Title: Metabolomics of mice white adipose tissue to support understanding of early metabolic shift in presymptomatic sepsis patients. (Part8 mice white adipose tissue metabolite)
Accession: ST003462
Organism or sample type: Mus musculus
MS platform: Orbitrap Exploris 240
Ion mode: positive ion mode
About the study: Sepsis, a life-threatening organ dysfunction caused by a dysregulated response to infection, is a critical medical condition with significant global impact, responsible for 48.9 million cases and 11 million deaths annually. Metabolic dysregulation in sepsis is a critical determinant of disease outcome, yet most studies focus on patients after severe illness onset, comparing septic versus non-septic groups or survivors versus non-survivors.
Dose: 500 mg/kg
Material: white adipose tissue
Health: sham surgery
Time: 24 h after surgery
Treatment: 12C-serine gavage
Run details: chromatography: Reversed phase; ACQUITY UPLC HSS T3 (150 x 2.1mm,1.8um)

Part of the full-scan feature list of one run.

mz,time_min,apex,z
309.204,7.99,4.8e5,-
135.080,7.99,4.8e5,-
427.317,7.99,3.7e5,-
187.148,7.99,3.3e5,-
205.159,7.99,3.1e5,-
449.298,7.99,1.7e5,-
301.141,7.99,1.2e5,-
88.112,7.99,1.1e5,-
310.310,7.99,1.1e5,-
161.132,7.99,9.7e4,-
760.584,7.99,9.4e4,-
240.196,8.00,1.9e5,-
382.299,8.00,1.7e5,-
207.138,8.00,1.1e5,-
322.952,8.00,8.9e4,-
376.297,8.01,5.5e5,-
217.068,8.01,1.2e5,-
285.206,8.02,3.0e5,-
339.214,8.02,2.3e5,-
307.188,8.02,2.3e5,-
281.211,8.02,1.4e5,-
139.112,8.02,1.4e5,-
99.044,8.02,1.0e5,-
399.236,8.02,9.3e4,-
295.190,8.03,5.2e5,-
318.281,8.03,3.7e5,1
446.239,8.03,3.5e5,-
490.265,8.03,3.4e5,-
367.246,8.03,3.4e5,-
297.242,8.03,2.3e5,-
213.185,8.03,2.2e5,-
362.290,8.03,1.5e5,-
309.242,8.03,1.4e5,-
158.096,8.03,1.1e5,-
146.974,8.03,1.1e5,-
299.222,8.03,9.1e4,-
500.379,8.04,3.4e5,-
299.062,8.04,2.2e5,-
287.233,8.04,1.7e5,-
371.315,8.04,1.5e5,-
187.133,8.04,1.3e5,-
313.077,8.04,9.9e4,-
196.170,8.05,1.9e5,-
485.811,8.05,1.7e5,-
224.201,8.05,1.6e5,-
384.275,8.06,3.6e5,-
210.185,8.06,3.2e5,-
137.132,8.06,1.2e5,-
168.919,8.06,1.2e5,-
175.090,8.06,8.2e4,-
281.138,8.07,4.8e5,-
319.175,8.07,3.2e5,-
223.169,8.07,3.0e5,-
369.384,8.07,2.8e5,-
295.118,8.07,2.4e5,-
447.346,8.07,1.5e5,-
217.106,8.07,1.5e5,-
177.164,8.07,1.0e5,-
72.044,8.07,9.3e4,-
460.270,8.09,5.4e5,-
173.154,8.09,3.8e5,-
184.170,8.09,3.4e5,-
271.188,8.09,3.4e5,-
548.322,8.09,3.0e5,-
488.301,8.09,2.9e5,-
458.235,8.09,2.9e5,-
251.173,8.09,2.5e5,-
397.201,8.09,2.3e5,-
115.112,8.09,2.0e5,-
233.175,8.09,1.5e5,-
115.039,8.09,1.2e5,-
241.180,8.09,1.2e5,-
254.211,8.10,4.2e5,-
359.316,8.10,3.2e5,-
272.222,8.10,3.0e5,-
236.164,8.10,2.8e5,-
330.264,8.10,2.5e5,-
215.093,8.10,1.2e5,-
161.132,8.10,8.9e4,-
225.091,8.11,3.1e5,-
258.279,8.11,1.8e5,-
225.185,8.11,1.6e5,-
341.305,8.11,1.5e5,-
267.157,8.11,1.3e5,-
229.199,8.11,9.8e4,-
127.112,8.11,9.1e4,-
214.253,8.12,5.2e5,-
283.188,8.12,2.7e5,-
281.247,8.12,1.3e5,-
115.039,8.12,1.1e5,-
381.298,8.13,5.2e5,-
331.217,8.13,3.0e5,-
226.217,8.13,1.7e5,-
291.195,8.13,9.4e4,-
133.101,8.13,7.9e4,-
253.180,8.14,4.2e5,-
143.070,8.14,4.0e5,-
706.328,8.14,3.8e5,-
534.319,8.14,3.7e5,-
200.237,8.14,3.4e5,-
377.300,8.14,3.1e5,-
111.044,8.14,2.5e5,-
147.065,8.14,1.8e5,-
167.143,8.14,1.2e5,-
111.080,8.14,9.8e4,-
235.133,8.14,9.5e4,-
177.127,8.15,4.1e5,-
135.117,8.15,3.8e5,-
153.127,8.15,3.7e5,-
253.141,8.15,2.7e5,-
149.132,8.15,2.2e5,-
419.316,8.15,2.0e5,-
139.075,8.15,1.1e5,-
399.236,8.15,9.8e4,-
520.333,8.15,7.9e4,-
310.235,8.16,5.9e5,-
294.206,8.16,4.3e5,-
149.096,8.16,3.6e5,-
149.060,8.16,3.0e5,-
239.200,8.16,2.9e5,-
219.174,8.16,2.7e5,-
74.060,8.16,2.0e5,-
243.243,8.16,1.9e5,-
221.190,8.16,1.8e5,-
294.183,8.16,1.6e5,-
201.128,8.16,1.4e5,-
299.162,8.16,1.1e5,-
267.268,8.16,1.0e5,-
195.101,8.16,1.0e5,-
159.117,8.16,9.8e4,-
282.883,8.16,8.8e4,-
387.193,8.17,4.3e5,-
182.009,8.17,2.3e5,-
233.190,8.17,1.3e5,-
240.096,8.17,1.1e5,-
197.190,8.17,1.1e5,-
551.339,8.17,1.1e5,-
137.132,8.17,9.2e4,-
536.335,8.18,5.8e5,1
247.227,8.18,1.0e5,-
699.267,8.18,9.1e4,-
167.091,8.20,2.2e5,-
256.263,8.20,1.9e5,-
90.091,8.20,1.7e5,-
193.195,8.20,9.0e4,-
293.174,8.21,8.0e4,-
311.128,8.22,5.7e5,-
252.172,8.22,3.8e5,-
223.075,8.22,3.7e5,-
356.186,8.22,2.8e5,-
451.353,8.22,2.7e5,-
217.162,8.22,2.3e5,-
363.099,8.22,1.9e5,-
269.211,8.22,1.9e5,-
137.096,8.22,1.1e5,-
123.092,8.22,1.0e5,-
193.144,8.22,9.9e4,-
285.206,8.22,8.5e4,-
273.185,8.22,8.2e4,-
199.133,8.22,8.0e4,-
358.222,8.23,2.3e5,-
344.243,8.23,2.2e5,-
327.217,8.23,2.2e5,-
197.117,8.23,9.1e4,-
230.248,8.24,5.0e5,-
534.319,8.24,2.3e5,-
237.079,8.24,1.5e5,-
163.039,8.25,5.0e5,-
251.128,8.25,4.6e5,-
129.127,8.25,3.1e5,-
203.143,8.25,2.9e5,-
217.143,8.25,2.4e5,-
251.047,8.25,1.8e5,-
283.175,8.25,1.3e5,-
89.085,8.25,7.5e4,-
263.082,8.26,4.3e5,-
602.378,8.26,3.5e5,-
129.053,8.26,1.1e5,-
233.060,8.26,9.4e4,-
281.211,8.26,9.1e4,-
175.090,8.26,8.7e4,-
135.117,8.27,5.1e5,-
99.008,8.27,3.1e5,-
343.209,8.27,1.9e5,-
263.200,8.27,1.2e5,-
430.888,8.28,5.9e5,-
432.885,8.28,4.7e5,-
299.078,8.28,4.7e5,-
90.977,8.28,3.5e5,-
452.870,8.28,2.6e5,-
428.891,8.28,2.4e5,-
454.867,8.28,1.9e5,-
113.096,8.28,1.3e5,-
251.186,8.28,1.3e5,-
565.354,8.28,1.1e5,-
654.259,8.28,1.1e5,-
280.162,8.28,1.0e5,-
127.112,8.28,9.1e4,-
282.279,8.28,8.4e4,-
221.153,8.28,7.9e4,-
